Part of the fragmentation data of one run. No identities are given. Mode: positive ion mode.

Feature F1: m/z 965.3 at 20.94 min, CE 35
strong (>30%): 375.2 427.3 785.9 873.4 933.4 804.3 708.6
medium (5-30%): 717.1 473.0 514.4

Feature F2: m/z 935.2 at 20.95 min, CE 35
strong (>30%): 895.0 897.6 878.8 873.1 888.5
medium (5-30%): 900.2 509.2 446.1 896.7 772.1 821.1 576.0 795.5 903.3 893.4 722.5 598.2 687.1 686.0 917.1 848.4 374.7 889.7
weak (<5%): 325.7 794.5

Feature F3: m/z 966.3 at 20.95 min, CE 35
strong (>30%): 742.1 934.1 852.4 308.5 916.3 765.5 661.4 925.2
medium (5-30%): 384.5 851.4 670.1 718.6 321.0 358.3 868.2 360.0
weak (<5%): 596.2

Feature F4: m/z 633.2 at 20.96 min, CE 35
strong (>30%): 615.2 574.4 610.6 585.1
medium (5-30%): 512.2 597.4 256.2 619.2 413.3 577.8 425.2 622.9 333.3 575.2 457.1 191.1 519.1 571.6 209.3 421.2 573.1 609.1 426.4 551.2 561.2 407.2 466.8 595.6 243.4 487.2 257.5 269.3 479.1 589.4 325.2 480.4

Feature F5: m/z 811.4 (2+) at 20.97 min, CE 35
strong (>30%): 737.1 680.2
medium (5-30%): 722.9 736.4 680.9 788.3 1165.6 1164.6 666.2 793.6 789.0 727.9 1222.5 1066.5
weak (<5%): 1166.6 1223.6 1065.6 737.9 794.4 666.9 995.4 780.5 994.6 308.2 802.0

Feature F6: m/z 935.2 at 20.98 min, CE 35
strong (>30%): 903.0 891.7 914.0 675.4
medium (5-30%): 318.2 405.9 902.1 608.1 631.3 331.4 311.3 375.4 722.7 890.7 485.4 895.4 363.1 595.0 921.5 918.6
weak (<5%): 758.5 471.5

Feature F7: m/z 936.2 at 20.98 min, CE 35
strong (>30%): 918.2 908.1 375.0 704.3 455.9 876.1 623.1 728.1 771.2 888.0
medium (5-30%): 576.5

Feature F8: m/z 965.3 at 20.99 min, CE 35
strong (>30%): 873.1 666.6 345.0
medium (5-30%): 789.7 832.6 911.2 626.8 803.1 354.1 647.0 312.1 704.5 670.1 916.2 905.5

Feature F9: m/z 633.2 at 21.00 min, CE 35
strong (>30%): 615.1 191.3 620.9
medium (5-30%): 589.1 597.3 457.2 407.0 231.3 594.1 209.2 424.4 227.2 487.7 248.7 504.0 524.5 275.3 428.9 603.6 450.1 339.4 388.7 389.3 224.9 587.0 330.9 529.0 349.1 363.2 421.2 467.3 573.0 404.9 313.8 543.7 402.4

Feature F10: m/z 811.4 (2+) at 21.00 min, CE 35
strong (>30%): 736.7 680.2
medium (5-30%): 737.4 1165.5 788.3 681.0 722.8 666.2 1164.5 789.0 1222.5 1066.4 793.6 728.6 723.5 727.9
weak (<5%): 1166.6 1221.7 802.0 1065.4 794.4 308.2 666.9 995.5 658.3 439.2 672.1

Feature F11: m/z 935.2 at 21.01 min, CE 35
strong (>30%): 898.5 309.0 860.6 375.3 615.6 773.3
medium (5-30%): 465.1 815.0 873.2 338.5 562.4 802.7 900.8 674.4 359.2

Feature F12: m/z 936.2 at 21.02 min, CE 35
strong (>30%): 899.0 465.5 904.4 376.3 891.5 516.8 333.2
medium (5-30%): 441.3 309.4 918.3 641.9 512.3 375.2 297.2 506.1 496.1

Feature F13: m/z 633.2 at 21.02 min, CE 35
strong (>30%): 615.2 191.2 597.2 589.4 209.5 424.7 421.1
medium (5-30%): 367.1 461.9 544.6 389.0 592.6 593.6 444.1 299.3 406.7 518.6 285.2 460.8 429.2 487.1 257.2 248.7 208.8 436.1 457.1 339.2 336.9 398.1 504.1 389.6 610.3 402.9 622.9 489.1 617.4

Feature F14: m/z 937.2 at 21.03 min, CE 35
strong (>30%): 921.0 904.8 527.4 490.0 490.8
medium (5-30%): 919.7 822.4 577.1 335.3

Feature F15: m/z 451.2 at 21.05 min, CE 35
strong (>30%): 433.3 432.6 289.3 235.0 369.3 381.1 371.2
medium (5-30%): 391.3 359.2 253.1 415.1 370.5 436.0 292.1 403.3 429.9 273.2 247.3 382.1 198.7 409.1 341.9 348.2 314.5 386.6 379.4 392.8 395.2 294.2 223.4 389.4 331.3 377.0 269.1 163.1 270.2

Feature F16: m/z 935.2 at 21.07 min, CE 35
strong (>30%): 872.1 465.3 333.1 491.2 855.2 891.3 776.3
medium (5-30%): 903.4 741.8

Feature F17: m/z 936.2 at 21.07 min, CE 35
strong (>30%): 573.1 801.7 275.1 455.2 790.1 695.2 628.0 465.4 737.4

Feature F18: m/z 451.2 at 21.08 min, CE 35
strong (>30%): 433.2 289.0 322.1 347.5
medium (5-30%): 393.1 341.8 376.0 354.2 199.2 327.0 279.1 253.1 286.1 389.8 371.4 370.1 153.3 437.3 428.7 334.2 217.1 418.9 363.3 397.1 436.3 141.2 179.1 320.1 360.0 150.2
weak (<5%): 162.4 355.4 312.5 311.6 219.9 229.2

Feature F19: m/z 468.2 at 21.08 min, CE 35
strong (>30%): 289.0
medium (5-30%): 450.1 450.8 253.1
weak (<5%): 271.0 449.2 235.1

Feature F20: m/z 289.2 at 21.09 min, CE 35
strong (>30%): 253.1 270.9
medium (5-30%): 252.5 235.2

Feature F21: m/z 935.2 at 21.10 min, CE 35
strong (>30%): 901.7 869.3 891.7
medium (5-30%): 758.1 807.8 382.6 768.7 608.2 465.4 692.5 775.4

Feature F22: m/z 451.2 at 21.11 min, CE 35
strong (>30%): 433.0 370.4 289.3 202.6 420.8 281.3 223.2 363.1 361.3 253.2
medium (5-30%): 442.0 331.1 285.8 387.3 391.4 279.4 312.2 397.0 284.9 382.4 364.2 379.2 407.0 332.1 171.3 307.2 182.9 376.2 402.7 436.8 415.5 367.1 205.2 354.2 401.2 153.4

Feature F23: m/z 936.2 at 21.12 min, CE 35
strong (>30%): 760.8 760.0 712.4 774.4 917.9 465.3 441.3
medium (5-30%): 626.9 758.5 904.1

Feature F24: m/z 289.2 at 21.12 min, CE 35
strong (>30%): 253.1
medium (5-30%): 271.1 235.1
weak (<5%): 270.5

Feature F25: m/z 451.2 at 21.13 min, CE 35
strong (>30%): 433.1 415.2 354.0 393.3 390.2 285.9 369.2 387.5
medium (5-30%): 395.1 441.9 436.0 320.7 331.3 346.7 429.1 405.2 363.1 312.2 357.9 208.4 415.9 375.1 213.0 279.2 423.4 434.2 289.4 377.0 165.9 409.1 343.2 167.3 400.3 171.1 184.1 319.8

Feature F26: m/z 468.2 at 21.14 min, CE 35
strong (>30%): 289.0 450.5
medium (5-30%): 252.8 449.3 235.0
weak (<5%): 377.8 443.0 271.0 378.5 394.2 341.2 454.0 458.7

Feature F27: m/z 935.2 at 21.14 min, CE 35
strong (>30%): 890.7 692.3 873.4 663.4 917.1 638.2
medium (5-30%): 776.2 450.7 576.6 720.2 740.0 881.4 513.3 511.7

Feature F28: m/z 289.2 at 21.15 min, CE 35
strong (>30%): 253.0 271.1
medium (5-30%): 235.0

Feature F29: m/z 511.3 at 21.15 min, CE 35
strong (>30%): 335.2 493.2 452.1 334.1 429.7 464.2 467.2 439.0 466.6
medium (5-30%): 475.0 426.2 409.0 379.1 422.7 421.7 372.3 457.9 312.6 349.1 333.2 440.8 501.8 370.2 391.6 377.7 494.7 439.8 461.3 454.7 497.8 425.3 322.3 453.1 479.1 451.1 476.5

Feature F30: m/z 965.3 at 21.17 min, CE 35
strong (>30%): 947.0 943.6 909.5 921.3 508.4 947.8
medium (5-30%): 855.0 933.3 588.9 875.2

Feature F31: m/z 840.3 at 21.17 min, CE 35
strong (>30%): 592.1
medium (5-30%): 678.1 808.3 344.2 523.3 522.2 677.1 807.3 521.2 685.1 520.1
weak (<5%): 646.2 701.3 653.4 683.4 652.3 684.2 645.2

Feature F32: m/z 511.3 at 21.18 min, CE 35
strong (>30%): 335.1 333.1 438.3 467.2 493.0 495.2 423.0 429.7 470.0 421.7
medium (5-30%): 473.2 479.0 409.3 451.6 444.3 339.9 334.1 349.1 431.4 414.4 481.3 416.2 474.9 239.0 258.2 377.6 357.8 424.8 337.2 462.4 282.1 459.2 397.1 222.9 461.3 269.7

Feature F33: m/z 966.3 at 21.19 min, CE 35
strong (>30%): 939.9 941.2 913.3 948.1 663.7
medium (5-30%): 904.3 657.7 520.2 477.2 740.5 635.5 816.4 934.6 321.8 591.8 378.3 834.2 819.1 933.5 873.2

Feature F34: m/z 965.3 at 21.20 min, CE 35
strong (>30%): 942.8 947.4 924.2 567.1 357.0 899.4 489.9 933.5 465.2
medium (5-30%): 673.2 511.2 803.0 876.6

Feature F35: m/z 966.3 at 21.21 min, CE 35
strong (>30%): 635.2 934.2 948.2 825.7 620.3 919.4 931.3 914.5 672.9
medium (5-30%): 904.5 494.9 339.5 496.5 659.4 473.2 893.7 362.2 875.4 722.3 465.7 551.5 665.2

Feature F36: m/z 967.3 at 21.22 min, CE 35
strong (>30%): 635.4 642.9 762.9 686.5 837.2 892.3 949.4 466.0 465.4 917.4 923.4 921.4 611.5 396.7
medium (5-30%): 835.2 849.0 935.5 568.2

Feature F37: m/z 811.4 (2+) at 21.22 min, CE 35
strong (>30%): 736.7 680.2 737.4
medium (5-30%): 788.5 1165.5 722.9 681.0 666.2 793.6 1222.5 1164.5 1166.5 1066.4 728.5
weak (<5%): 1223.6 995.4 727.8 1065.5 666.9 994.4 308.1 789.6 802.1 439.3 671.4 1067.4 714.1

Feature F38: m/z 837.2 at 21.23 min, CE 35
strong (>30%): 671.0
medium (5-30%): 709.2 502.2 605.3 671.7 498.2 662.3 664.2 771.2 347.2 819.2 555.3 804.3 311.2
weak (<5%): 609.2 787.3 744.9 449.1 537.0 523.1 493.3 535.3 339.0 348.4 325.1 412.9 587.1 657.2 433.4 375.1 485.6 323.2 541.6 645.7 421.0

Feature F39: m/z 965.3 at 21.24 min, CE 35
strong (>30%): 608.4 436.2 755.4 933.3 915.6 739.4 947.0
medium (5-30%): 912.4

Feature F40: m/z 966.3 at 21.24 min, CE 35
strong (>30%): 890.6 339.1 702.6 606.2 443.4 948.2 718.1 340.1 812.2 804.2 843.6 472.9
medium (5-30%): 465.0 333.3 642.0 845.5 385.2 634.8 614.4 665.1 553.9 496.2

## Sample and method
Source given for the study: Spinacia oleracea
Acquired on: LTQ-FT (Thermo Fisher Scientific)
Sample: organism: Spinacia oleracea; tissue: leaf; cultivar: Kanaji
Data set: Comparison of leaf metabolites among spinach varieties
